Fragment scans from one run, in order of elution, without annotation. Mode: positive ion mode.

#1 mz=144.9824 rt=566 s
103.9517; 33
121.8563; 18
121.9297; 46
121.9709; 100
122.0185; 11

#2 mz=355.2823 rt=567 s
182.2331; 100
273.0833; 87
279.1936; 62
339.2610; 80
353.2308; 72

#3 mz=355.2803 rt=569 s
338.3197; 8
339.1725; 8
353.1997; 8
353.2252; 10
355.2827; 100

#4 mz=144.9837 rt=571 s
103.9549; 21
121.9666; 100
144.9866; 80

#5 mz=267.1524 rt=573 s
154.1254; 11
184.0892; 8
185.1208; 7
191.1065; 14
249.0865; 9
249.1476; 22
267.1525; 100

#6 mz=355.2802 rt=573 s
199.0728; 16
222.0329; 11
277.1867; 28
311.1811; 14
324.3542; 12
353.3154; 9
355.2778; 100

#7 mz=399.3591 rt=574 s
109.0503; 45
171.1112; 32
175.1471; 73
177.1689; 73
235.1434; 47
241.1798; 60
242.1964; 79
275.2530; 56
299.1367; 37
303.2809; 96
341.2958; 38
361.2205; 77
381.2953; 54
382.3543; 100
397.3162; 54
397.3764; 68

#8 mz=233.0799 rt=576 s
199.1216; 100

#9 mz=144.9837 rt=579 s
103.9473; 20
121.9591; 34
144.9806; 100

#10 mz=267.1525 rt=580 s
121.1160; 32
134.1127; 75
181.0480; 89
235.0530; 84
249.1344; 82
249.1873; 100
250.8229; 48

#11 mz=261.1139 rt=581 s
167.0988; 100
209.8408; 93

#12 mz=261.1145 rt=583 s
151.0836; 88
238.8609; 100

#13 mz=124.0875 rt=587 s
83.0631; 1
97.0771; 1
124.0877; 100

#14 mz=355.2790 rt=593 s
265.2344; 43
352.2363; 57
353.0835; 100

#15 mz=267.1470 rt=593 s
225.1680; 97
249.1475; 72
265.1198; 100
265.1417; 83
265.2485; 20

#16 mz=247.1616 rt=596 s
124.0855; 100
125.0897; 13
247.1648; 68

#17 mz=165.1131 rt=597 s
83.0539; 50
84.0665; 70
125.0829; 100
148.0898; 58

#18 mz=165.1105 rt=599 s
84.9596; 50
101.9661; 13
105.0307; 13
113.9583; 25
114.9342; 15
120.9816; 15
124.0821; 8
125.0836; 17
125.9889; 10
138.9942; 15
143.9990; 69
151.9619; 15
152.0399; 18
162.0050; 75
165.1137; 100

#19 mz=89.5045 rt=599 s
81.9185; 8
81.9350; 5
87.0045; 100
88.0036; 10

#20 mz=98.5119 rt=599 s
78.1074; 21
90.9474; 81
91.9546; 100

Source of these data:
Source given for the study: environmental samples
MS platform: maXis
Sample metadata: material: soil swab near human cadaver; setting: semi-arid steppe facility; method: reverse phase C18, positive ESI, maXis II; treatment: cadaver decomposition
Study: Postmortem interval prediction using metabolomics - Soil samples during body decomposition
